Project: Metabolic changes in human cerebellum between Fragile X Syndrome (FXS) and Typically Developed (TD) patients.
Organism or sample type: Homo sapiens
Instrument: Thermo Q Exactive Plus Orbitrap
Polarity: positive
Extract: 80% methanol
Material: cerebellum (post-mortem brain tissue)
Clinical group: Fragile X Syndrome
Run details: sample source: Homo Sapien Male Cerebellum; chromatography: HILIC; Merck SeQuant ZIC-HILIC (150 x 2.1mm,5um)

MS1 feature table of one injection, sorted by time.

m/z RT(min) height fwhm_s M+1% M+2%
182.009 6.34 2.7e4 88 - -
156.077 6.34 2.2e4 32 - -
230.911 6.34 2.0e4 16 - -
194.048 6.37 6.7e4 18 - -
345.129 6.37 4.1e4 12 - -
295.129 6.37 3.0e4 20 - -
137.025 6.37 2.5e4 23 - -
288.228 6.37 2.3e4 9 - -
141.102 6.37 2.0e4 10 - -
181.122 6.37 1.9e4 12 - -
191.103 6.39 1.6e5 28 - -
152.071 6.39 5.4e4 16 - -
154.134 6.39 3.6e4 61 - -
150.113 6.39 2.6e4 40 - -
158.093 6.39 1.7e4 28 - -
373.160 6.42 1.5e5 10 20 -
113.103 6.42 3.6e4 45 - -
134.081 6.42 3.4e4 10 - -
136.112 6.42 2.9e4 155 - -
79.042 6.42 2.6e4 28 - -
258.170 6.42 2.3e4 9 - -
272.138 6.42 2.2e4 10 - -
610.183 6.42 2.0e4 25 - -
197.005 6.42 2.0e4 7 - -
111.094 6.42 1.5e4 12 - -
160.097 6.44 7.5e4 19 - -
175.023 6.44 4.8e4 12 - -
478.196 6.44 3.4e4 13 - -
166.072 6.44 3.0e4 10 - -
260.053 6.44 2.4e4 20 - -
297.242 6.44 2.4e4 26 - -
296.124 6.44 2.1e4 23 - -
280.150 6.44 2.1e4 10 - -
153.041 6.44 2.1e4 12 - -
577.414 6.44 2.0e4 20 - -
130.086 6.47 1.3e5 18 - -
124.087 6.47 6.3e4 26 - -
267.174 6.47 6.0e4 89 - -
258.054 6.47 4.3e4 12 - -
171.033 6.47 3.0e4 9 - -
313.067 6.47 3.0e4 7 - -
216.123 6.47 3.0e4 51 - -
300.195 6.47 2.9e4 44 - -
114.980 6.47 2.8e4 35 - -
536.165 6.47 2.5e4 10 - -
202.144 6.47 1.7e4 32 - -
288.203 6.49 1.7e5 15 13 -
160.108 6.49 1.3e5 164 - -
256.059 6.49 1.2e5 13 - -
212.087 6.49 1.0e5 75 - -
175.071 6.49 5.3e4 10 - -
215.094 6.49 5.3e4 145 - -
88.079 6.49 3.8e4 13 - -
257.057 6.49 3.5e4 7 - -
98.985 6.49 2.8e4 35 - -
193.095 6.49 2.7e4 15 - -
193.122 6.49 2.5e4 9 - -
158.045 6.49 2.3e4 6 - -
279.970 6.49 1.9e4 10 - -
266.013 6.51 4.5e4 118 - -
155.010 6.51 3.9e4 10 - -
221.074 6.51 3.8e4 63 - -
255.025 6.51 3.7e4 10 - -
158.118 6.51 3.5e4 88 - -
291.085 6.51 3.3e4 7 - -
332.193 6.51 3.2e4 12 - -
212.164 6.51 2.6e4 70 - -
87.056 6.51 2.6e4 9 - -
149.060 6.51 2.4e4 15 - -
212.112 6.51 2.2e4 15 - -
164.092 6.51 2.0e4 16 - -
201.160 6.51 1.9e4 9 - -
186.160 6.54 2.4e4 34 - -
171.096 6.54 2.3e4 12 - -
119.086 6.56 1.1e5 6 - -
221.113 6.56 4.6e4 31 - -
334.172 6.56 3.1e4 13 - -
147.047 6.56 2.8e4 7 - -
125.082 6.56 2.7e4 114 - -
758.220 6.56 2.4e4 15 - -
753.517 6.56 2.3e4 61 - -
124.076 6.56 1.9e4 10 - -
322.055 6.59 1.2e5 18 - -
270.144 6.59 6.3e4 22 - -
257.124 6.59 5.6e4 19 - -
424.363 6.59 2.7e4 29 - -
219.174 6.59 2.3e4 31 - -
180.138 6.59 2.1e4 37 - -
164.074 6.59 2.1e4 7 - -
306.081 6.61 1.7e5 16 - -
246.108 6.61 7.7e4 12 - -
124.041 6.61 3.4e4 13 - -
132.089 6.61 1.9e4 28 - -
260.197 6.64 1.3e5 20 - -
106.053 6.64 2.7e4 47 - -
73.077 6.64 2.6e4 13 - -
150.091 6.64 2.2e4 6 - -
178.107 6.64 2.0e4 20 - -
131.082 6.64 1.7e4 10 - -
201.976 6.66 3.9e4 79 - -
160.901 6.66 3.5e4 59 - -
100.040 6.66 2.8e4 10 - -
255.195 6.66 2.7e4 16 - -
107.967 6.66 2.6e4 50 - -
156.042 6.66 2.4e4 25 - -
122.096 6.66 2.2e4 19 - -
117.067 6.68 8.3e4 7 - -
122.078 6.68 5.1e4 34 - -
188.092 6.68 2.6e4 47 - -
209.154 6.68 2.3e4 9 - -
224.128 6.71 1.2e5 133 - -
147.076 6.71 6.7e4 19 - -
116.030 6.71 4.7e4 10 - -
116.081 6.71 4.2e4 10 - -
281.113 6.71 4.2e4 13 - -
124.112 6.71 3.7e4 124 - -
270.169 6.71 3.3e4 19 - -
128.071 6.71 2.7e4 12 - -
126.991 6.71 2.4e4 19 - -
171.100 6.71 2.4e4 9 - -
796.540 6.71 2.4e4 13 - -
254.043 6.73 6.1e4 10 - -
215.139 6.73 5.4e4 12 - -
160.034 6.73 3.8e4 6 - -
176.128 6.73 3.7e4 13 - -
242.175 6.73 3.6e4 38 - -
120.102 6.73 3.5e4 38 - -
129.139 6.73 2.8e4 26 - -
228.269 6.73 2.6e4 26 - -
200.128 6.73 2.6e4 23 - -
89.073 6.73 2.3e4 19 - -
158.093 6.73 2.0e4 12 - -
81.070 6.73 1.7e4 15 - -
117.068 6.76 1.5e5 9 - -
146.092 6.76 1.4e5 13 - -
327.158 6.76 1.3e5 10 13 -
126.091 6.76 3.5e4 39 - -
143.118 6.76 2.7e4 70 - -
198.113 6.76 1.7e4 9 - -
203.139 6.78 1.6e5 13 - -
169.017 6.78 7.0e4 12 - -
84.081 6.78 6.2e4 26 - -
236.073 6.78 3.7e4 161 - -
103.087 6.78 3.4e4 155 - -
180.159 6.78 3.1e4 91 - -
137.025 6.78 2.8e4 15 - -
300.202 6.78 2.5e4 35 - -
153.091 6.78 2.4e4 31 - -
272.258 6.78 2.2e4 10 - -
126.066 6.78 2.2e4 20 - -
176.143 6.78 2.0e4 26 - -
302.196 6.78 1.8e4 19 - -
198.089 6.81 1.8e5 12 - -
247.129 6.81 1.7e5 13 - -
206.102 6.81 1.2e5 12 - -
124.087 6.81 4.6e4 32 - -
95.050 6.81 4.2e4 15 - -
211.105 6.81 3.2e4 7 - -
75.056 6.81 2.9e4 67 - -
97.040 6.81 2.3e4 42 - -
258.170 6.81 2.1e4 18 - -
163.053 6.83 1.4e5 53 - -
91.055 6.83 1.1e5 16 - -
118.065 6.83 6.5e4 18 - -
445.164 6.83 5.9e4 16 - -
205.086 6.83 4.4e4 83 - -
200.165 6.83 3.1e4 25 - -
262.073 6.83 3.0e4 13 - -
112.100 6.83 2.9e4 60 - -
141.102 6.83 2.9e4 18 - -
121.065 6.83 2.6e4 9 - -
256.176 6.83 2.5e4 9 - -
151.087 6.83 2.3e4 10 - -
147.044 6.86 1.7e5 10 - -
241.154 6.86 1.4e5 20 17 -
119.049 6.86 1.4e5 12 - -
226.045 6.86 8.6e4 12 - -
133.134 6.86 5.5e4 158 - -
320.054 6.86 5.1e4 12 - -
279.027 6.86 3.5e4 10 - -
93.041 6.86 3.1e4 123 - -
168.123 6.86 2.7e4 23 - -
184.170 6.86 2.3e4 18 - -
195.088 6.86 2.3e4 18 - -
89.108 6.88 1.6e5 47 - -
162.907 6.88 4.8e4 110 - -
175.058 6.88 4.1e4 10 - -
250.022 6.88 3.2e4 13 - -
156.077 6.88 2.7e4 9 - -
261.144 6.90 1.4e5 19 - -
243.134 6.90 4.8e4 16 - -
319.113 6.90 4.8e4 12 - -
201.087 6.90 4.4e4 22 - -
200.103 6.90 3.2e4 22 - -
230.175 6.90 3.0e4 23 - -
82.066 6.90 2.0e4 13 - -
87.056 6.90 1.9e4 16 - -
290.160 6.93 7.4e4 15 - -
153.041 6.93 7.2e4 12 - -
250.927 6.93 4.1e4 80 - -
132.150 6.93 3.5e4 119 - -
307.065 6.93 3.1e4 7 - -
341.182 6.93 2.9e4 19 - -
128.071 6.93 2.8e4 19 - -
164.107 6.93 2.4e4 19 - -
79.042 6.93 2.3e4 59 - -
134.081 6.95 9.2e4 13 - -
330.141 6.95 5.1e4 10 - -
240.095 6.95 3.6e4 18 - -
270.148 6.95 2.6e4 28 - -
286.212 6.95 2.5e4 35 - -
155.107 6.95 2.4e4 19 - -
170.129 6.95 2.0e4 15 - -
285.083 6.98 7.4e4 10 - -
161.092 6.98 6.5e4 13 - -
230.113 6.98 4.6e4 15 - -
270.169 6.98 3.8e4 13 - -
212.033 6.98 2.8e4 75 - -
262.128 6.98 2.7e4 16 - -
150.007 6.98 2.3e4 15 - -
100.040 6.98 2.1e4 20 - -
276.144 7.00 9.6e4 12 - -
144.927 7.00 8.1e4 40 - -
82.014 7.00 2.8e4 10 - -
110.060 7.00 2.7e4 31 - -
307.997 7.00 2.2e4 15 - -
342.300 7.00 2.0e4 10 - -
150.113 7.00 1.9e4 7 - -
222.149 7.00 1.6e4 12 - -
128.954 7.03 1.3e5 38 - -
177.087 7.03 1.2e5 29 - -
244.079 7.03 2.8e4 9 - -
211.169 7.03 2.2e4 9 - -
168.102 7.03 2.0e4 7 - -
181.060 7.03 1.7e4 9 - -
138.055 7.05 3.6e4 32 - -
190.144 7.05 3.4e4 10 - -
137.946 7.05 3.2e4 44 - -
577.413 7.05 3.2e4 60 - -
278.898 7.05 3.1e4 48 - -
119.957 7.05 2.9e4 16 - -
201.123 7.05 2.8e4 20 - -
169.097 7.05 2.6e4 23 - -
336.310 7.05 2.5e4 29 - -
200.863 7.05 2.4e4 13 - -
122.086 7.05 2.4e4 7 - -
256.263 7.05 2.2e4 20 - -
222.962 7.07 5.3e4 35 - -
183.160 7.07 5.1e4 94 - -
105.074 7.07 4.2e4 142 - -
186.076 7.07 3.8e4 15 - -
180.102 7.07 3.1e4 104 - -
160.181 7.07 3.1e4 41 - -
144.066 7.07 3.0e4 47 - -
212.165 7.07 2.9e4 42 - -
184.889 7.10 3.8e4 28 - -
170.118 7.10 3.4e4 123 - -
162.983 7.10 3.4e4 66 - -
171.100 7.10 3.2e4 56 - -
136.087 7.10 2.8e4 48 - -
402.357 7.10 2.6e4 31 - -
123.078 7.10 2.5e4 19 - -
83.050 7.10 2.5e4 29 - -
248.931 7.10 2.4e4 59 - -
758.220 7.10 2.3e4 25 - -
183.010 7.10 2.0e4 9 - -
468.389 7.10 2.0e4 10 - -
141.102 7.10 1.7e4 12 - -
117.960 7.12 1.4e5 121 - -
217.154 7.12 8.4e4 10 - -
284.135 7.12 4.0e4 16 - -
154.913 7.12 3.0e4 31 - -
488.358 7.12 2.6e4 29 - -
183.102 7.12 2.0e4 16 - -
256.916 7.15 5.7e4 94 - -
78.956 7.15 3.2e4 94 - -
224.881 7.15 2.8e4 20 - -
133.101 7.15 2.5e4 53 - -
181.008 7.15 2.3e4 7 - -
240.142 7.15 2.1e4 19 - -
380.337 7.15 2.1e4 16 - -
127.073 7.15 2.0e4 16 - -
174.112 7.15 2.0e4 16 - -
103.039 7.15 1.9e4 9 - -
137.107 7.15 1.7e4 15 - -
248.124 7.17 1.3e5 22 - -
353.207 7.17 3.5e4 54 - -
132.089 7.17 2.7e4 12 - -
212.064 7.17 2.3e4 16 - -
272.258 7.17 2.1e4 18 - -
256.175 7.17 2.0e4 15 - -
231.978 7.17 1.8e4 16 - -
141.983 7.20 7.2e4 113 - -
307.948 7.20 4.0e4 56 - -
183.186 7.20 2.8e4 7 - -
73.077 7.20 2.4e4 18 - -
222.149 7.20 1.9e4 20 - -
213.123 7.22 1.9e5 16 12 -
129.066 7.22 6.4e4 15 - -
198.089 7.22 4.4e4 12 - -
186.160 7.22 3.6e4 54 - -
147.022 7.22 2.5e4 9 - -
184.170 7.22 1.6e4 16 - -
203.053 7.25 7.2e4 16 - -
207.098 7.25 6.8e4 25 - -
144.102 7.25 4.0e4 23 - -
663.453 7.25 3.5e4 37 - -
150.113 7.25 2.7e4 40 - -
278.017 7.25 2.6e4 6 - -
219.174 7.25 2.0e4 12 - -
181.060 7.25 2.0e4 13 - -
300.195 7.25 1.9e4 10 - -
126.066 7.25 1.9e4 12 - -
166.053 7.27 1.6e5 12 - -
243.109 7.27 7.0e4 18 - -
89.071 7.27 5.9e4 59 - -
126.103 7.27 3.7e4 85 - -
308.007 7.27 2.9e4 31 - -
178.107 7.27 2.8e4 48 - -
430.389 7.27 2.4e4 35 - -
279.119 7.27 2.2e4 9 - -
202.144 7.27 2.1e4 25 - -
121.040 7.27 2.0e4 13 - -
126.991 7.27 1.9e4 22 - -
194.154 7.27 1.7e4 18 - -
219.027 7.29 2.8e4 23 - -
155.107 7.29 2.1e4 23 - -
219.185 7.29 1.8e4 13 - -
97.085 7.29 1.8e4 18 - -
124.087 7.32 4.6e4 10 - -
160.901 7.32 3.4e4 31 - -
561.473 7.32 3.0e4 38 - -
247.129 7.32 3.0e4 13 - -
149.060 7.32 2.5e4 40 - -
122.077 7.32 2.3e4 12 - -
97.040 7.32 2.2e4 18 - -
82.014 7.32 2.1e4 19 - -
258.170 7.32 2.1e4 16 - -
256.263 7.32 1.8e4 6 - -
126.128 7.34 2.8e4 70 - -
224.958 7.34 2.7e4 28 - -
287.081 7.34 2.2e4 20 - -
160.984 7.37 1.2e5 98 - -
208.133 7.37 3.7e4 148 - -
171.157 7.37 3.0e4 18 - -
246.181 7.39 1.8e5 13 15 -
134.081 7.39 3.7e4 19 - -
200.201 7.39 3.5e4 86 - -
290.171 7.39 2.8e4 10 - -
392.287 7.39 2.7e4 64 - -
260.000 7.39 2.5e4 9 - -
124.076 7.39 2.2e4 31 - -
269.040 7.42 7.1e4 10 - -
98.985 7.42 5.0e4 9 - -
147.076 7.42 4.7e4 18 - -
292.115 7.42 3.9e4 9 - -
124.043 7.42 3.5e4 15 - -
291.021 7.42 2.7e4 7 - -
114.055 7.42 2.5e4 19 - -
419.097 7.42 2.4e4 38 - -
218.973 7.42 2.2e4 22 - -
183.102 7.42 2.0e4 20 - -
170.129 7.42 2.0e4 6 - -
160.116 7.42 1.9e4 18 - -
254.069 7.44 8.0e4 13 - -
212.103 7.44 7.3e4 135 - -
193.122 7.44 2.6e4 67 - -
120.102 7.44 1.8e4 12 - -
154.123 7.44 1.6e4 12 - -
101.108 7.46 1.3e5 108 - -
276.144 7.46 7.8e4 12 - -
348.070 7.46 4.7e4 9 - -
252.144 7.46 4.4e4 45 - -
124.087 7.46 4.2e4 9 - -
265.085 7.46 3.8e4 13 - -
300.165 7.46 3.0e4 7 - -
259.092 7.46 2.8e4 9 - -
228.123 7.46 2.6e4 37 - -
180.138 7.46 2.4e4 7 - -
666.132 7.49 8.9e4 13 31 -
217.979 7.49 7.9e4 16 - -
279.101 7.49 6.1e4 95 - -
215.158 7.49 6.0e4 148 - -
212.081 7.49 4.3e4 16 - -
186.185 7.49 3.7e4 139 - -
292.035 7.49 3.1e4 15 - -
219.976 7.49 2.5e4 18 - -
152.107 7.49 2.5e4 35 - -
258.156 7.49 2.4e4 12 - -
212.106 7.51 9.4e4 137 - -
80.948 7.51 6.3e4 16 - -
381.150 7.51 3.0e4 56 - -
316.009 7.51 2.9e4 7 - -
358.013 7.51 2.6e4 7 - -
244.118 7.51 2.5e4 16 - -
403.132 7.51 2.4e4 9 - -
255.195 7.51 2.1e4 23 - -
610.183 7.51 2.0e4 41 - -
296.965 7.51 2.0e4 12 - -
300.202 7.51 1.9e4 16 - -
